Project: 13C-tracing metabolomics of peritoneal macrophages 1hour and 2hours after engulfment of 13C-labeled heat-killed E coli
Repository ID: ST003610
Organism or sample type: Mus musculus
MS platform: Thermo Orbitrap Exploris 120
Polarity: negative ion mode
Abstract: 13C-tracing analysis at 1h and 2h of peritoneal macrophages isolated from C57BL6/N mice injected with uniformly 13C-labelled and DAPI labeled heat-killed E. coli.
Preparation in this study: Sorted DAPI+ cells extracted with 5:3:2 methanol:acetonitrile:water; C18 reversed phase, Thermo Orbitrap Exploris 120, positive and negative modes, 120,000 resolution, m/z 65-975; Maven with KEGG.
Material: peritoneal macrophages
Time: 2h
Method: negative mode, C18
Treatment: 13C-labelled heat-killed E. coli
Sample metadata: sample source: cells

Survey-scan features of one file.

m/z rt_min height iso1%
366.104 0.58 1.1e5 -
189.004 0.58 1.1e5 -
73.030 0.58 1.1e5 -
177.860 0.58 9.4e4 -
186.887 0.58 8.2e4 -
415.041 0.58 7.0e4 -
220.033 0.58 6.9e4 -
259.808 0.58 6.8e4 -
404.053 0.58 5.7e5 17
189.040 0.58 5.4e5 -
274.141 0.58 3.9e5 -
120.032 0.58 3.2e5 -
307.074 0.58 1.8e5 -
302.055 0.58 1.4e5 -
283.105 0.58 9.2e4 -
178.859 0.58 8.3e4 -
161.914 0.58 7.9e4 -
256.236 0.58 7.1e4 -
212.927 0.58 7.0e4 -
272.089 0.58 6.8e4 -
218.078 0.59 3.4e5 -
328.059 0.59 1.8e5 -
260.125 0.59 1.2e5 -
289.044 0.59 1.1e5 -
426.036 0.59 1.0e5 -
382.550 0.59 8.6e4 -
161.057 0.59 6.0e5 -
259.105 0.59 1.7e5 -
303.141 0.59 1.7e5 -
302.147 0.59 1.6e5 -
211.929 0.59 1.1e5 -
196.112 0.59 7.3e4 -
166.018 0.60 4.7e5 -
168.024 0.60 3.7e5 -
141.017 0.60 3.5e5 -
201.802 0.60 3.2e5 -
172.038 0.60 2.9e5 -
273.120 0.60 2.4e5 -
239.017 0.60 2.3e5 -
304.034 0.60 1.9e5 -
295.094 0.60 1.8e5 -
188.068 0.60 1.3e5 -
219.065 0.60 1.3e5 -
334.126 0.60 1.0e5 -
168.018 0.60 9.7e4 -
288.131 0.60 7.3e4 -
303.060 0.60 6.6e4 -
216.099 0.60 6.5e5 -
202.083 0.60 6.2e5 8
245.114 0.60 5.6e5 -
214.049 0.60 5.1e5 -
246.110 0.60 4.0e5 -
221.984 0.60 3.2e5 -
133.992 0.60 2.8e5 -
431.091 0.60 2.3e5 -
102.056 0.60 1.8e5 -
107.045 0.60 1.8e5 -
309.109 0.60 1.7e5 -
266.946 0.60 1.4e5 -
193.816 0.60 1.3e5 -
208.028 0.60 1.1e5 -
307.115 0.60 1.0e5 -
201.026 0.60 7.5e4 -
188.972 0.60 7.3e4 -
74.025 0.60 6.0e5 -
189.088 0.60 5.2e5 -
150.079 0.60 4.8e5 -
219.099 0.60 4.7e5 -
243.966 0.60 4.5e5 -
271.004 0.60 4.4e5 -
159.077 0.60 3.1e5 -
242.080 0.60 2.6e5 -
91.050 0.60 2.2e5 -
316.117 0.60 2.2e5 -
292.072 0.60 1.9e5 -
76.031 0.60 1.7e5 -
302.101 0.60 1.5e5 -
130.051 0.60 1.3e5 -
147.959 0.60 1.0e5 -
154.928 0.61 5.4e5 -
183.963 0.61 3.2e5 -
203.021 0.61 3.2e5 -
241.094 0.61 2.9e5 -
174.088 0.61 1.9e5 -
122.064 0.61 1.8e5 -
232.130 0.61 1.5e5 -
202.120 0.61 1.4e5 -
377.086 0.61 1.1e5 -
268.105 0.61 8.3e4 -
72.009 0.61 8.0e4 -
273.157 0.61 7.8e4 -
265.021 0.61 6.9e4 -
94.925 0.61 6.3e5 -
417.155 0.61 4.9e5 -
297.047 0.61 3.1e5 -
239.077 0.61 1.7e5 -
161.994 0.61 1.4e5 -
216.135 0.61 1.3e5 -
71.014 0.62 6.5e5 -
225.062 0.62 5.2e5 -
